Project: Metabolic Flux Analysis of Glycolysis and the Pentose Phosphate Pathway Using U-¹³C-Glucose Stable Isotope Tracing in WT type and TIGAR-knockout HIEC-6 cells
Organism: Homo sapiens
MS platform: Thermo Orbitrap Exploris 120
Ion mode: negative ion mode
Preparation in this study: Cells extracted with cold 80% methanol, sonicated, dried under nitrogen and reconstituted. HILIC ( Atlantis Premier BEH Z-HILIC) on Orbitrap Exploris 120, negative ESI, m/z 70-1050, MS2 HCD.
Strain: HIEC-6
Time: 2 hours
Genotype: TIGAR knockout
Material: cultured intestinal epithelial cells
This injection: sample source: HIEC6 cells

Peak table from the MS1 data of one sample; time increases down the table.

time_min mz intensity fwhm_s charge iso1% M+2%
5.82 192.018 2.8e5 2 - - -
5.82 358.948 2.7e5 3 - - -
5.82 421.064 2.7e5 2 - - -
5.82 287.921 2.1e5 5 - - -
5.82 531.092 2.0e5 1 - - -
5.82 309.954 1.7e5 2 - - -
5.83 168.989 5.5e5 8 - - -
5.83 329.987 3.5e5 2 - - -
5.83 363.925 2.0e5 2 - - -
5.83 547.923 2.7e5 2 - - -
5.84 280.808 2.9e5 6 - - -
5.84 589.759 1.7e5 4 - - -
5.84 296.827 4.8e5 1 - - -
5.84 99.926 2.3e5 2 - - -
5.85 342.954 2.8e5 2 - - -
5.85 336.878 2.2e5 8 - - -
5.85 176.895 2.3e5 2 - - -
5.85 112.052 1.9e5 119 - - -
5.85 219.062 1.7e5 2 - - -
5.86 135.895 5.2e5 3 - - -
5.86 352.850 2.3e5 5 1 25 -
5.86 456.846 2.0e5 5 - - -
5.86 374.797 1.9e5 5 - - -
5.86 334.839 1.8e5 6 - - -
5.86 318.868 1.9e5 4 - - -
5.87 445.053 9.6e5 2 1 13 -
5.87 191.984 5.1e5 3 - - -
5.87 256.862 4.7e5 7 - - -
5.87 275.872 3.4e5 6 - - -
5.87 200.851 2.5e5 12 - - -
5.87 317.779 2.5e5 8 - - -
5.87 136.892 1.4e6 4 - - -
5.87 467.091 1.2e6 2 1 22 11
5.87 259.023 1.0e6 2 - - -
5.88 180.842 2.3e5 4 - - -
5.88 356.787 2.0e5 5 - - -
5.88 276.821 7.3e5 12 - - -
5.88 218.958 1.8e5 25 - - -
5.88 165.019 3.1e5 2 1 12 -
5.89 130.023 5.9e5 1 - - -
5.89 296.829 5.2e5 12 1 14 -
5.89 154.966 4.9e5 2 - - -
5.89 112.012 2.7e5 1 - - -
5.89 121.030 2.6e5 2 - - -
5.89 85.004 1.9e5 12 - - -
5.89 86.033 1.2e6 1 - - -
5.89 316.779 6.7e5 10 - - -
5.89 175.016 6.4e5 1 1 15 -
5.90 265.043 8.9e5 3 - - -
5.90 134.047 2.7e5 12 - - -
5.90 129.019 1.1e6 1 - - -
5.90 85.029 1.0e6 2 - - -
5.90 395.982 8.3e5 2 1 9 -
5.90 388.958 6.1e5 2 1 14 -
5.90 192.911 4.5e5 4 - - -
5.90 111.009 3.5e5 3 - - -
5.90 190.986 2.5e5 13 - - -
5.91 130.023 1.4e6 2 1 16 21
5.91 86.033 1.3e6 2 - - -
5.91 175.016 7.2e5 2 1 13 15
5.91 296.057 7.2e5 2 - - -
5.91 173.009 5.6e5 2 1 12 -
5.91 289.033 5.3e5 2 1 8 -
5.91 112.012 4.1e5 2 - - -
5.91 87.036 2.4e5 2 - - -
5.91 88.040 2.0e5 2 - - -
5.92 71.014 2.0e5 2 - - -
5.92 135.895 5.5e5 4 - - -
5.92 372.808 2.4e5 9 - - -
5.92 141.017 1.0e6 4 - - -
5.92 192.911 5.8e5 1 - - -
5.94 136.892 1.7e6 2 - - -
5.94 292.837 7.4e5 11 - - -
5.94 138.971 3.9e5 2 - - -
5.94 277.821 2.1e5 11 - - -
5.94 94.981 1.8e5 2 - - -
5.95 117.929 9.5e5 2 - - -
5.95 199.851 9.2e5 12 - - -
5.95 176.895 5.9e5 1 - - -
5.95 158.939 8.1e5 6 - - -
5.95 99.926 3.0e5 4 - - -
5.96 192.911 8.4e5 2 - - -
5.96 168.989 5.2e5 11 - - -
5.96 178.884 6.3e5 1 - - -
5.96 114.934 6.1e5 10 - - -
5.96 215.859 2.7e5 13 - - -
5.97 236.971 1.2e6 14 - - -
5.97 135.895 5.6e5 1 - - -
5.97 189.052 5.2e5 1 - - -
5.97 99.926 3.2e5 1 - - -
5.97 133.014 3.1e5 8 - - -
5.97 136.892 1.7e6 2 - - -
5.97 289.033 7.4e5 2 1 11 -
5.97 388.958 5.5e5 2 1 9 -
5.97 194.910 2.3e5 7 - - -
5.97 172.001 1.7e5 2 - - -
5.97 271.926 1.1e6 2 1 11 5
5.97 387.117 3.7e5 3 1 14 -
5.97 268.916 1.7e5 2 - - -
5.98 288.977 2.7e5 2 - - -
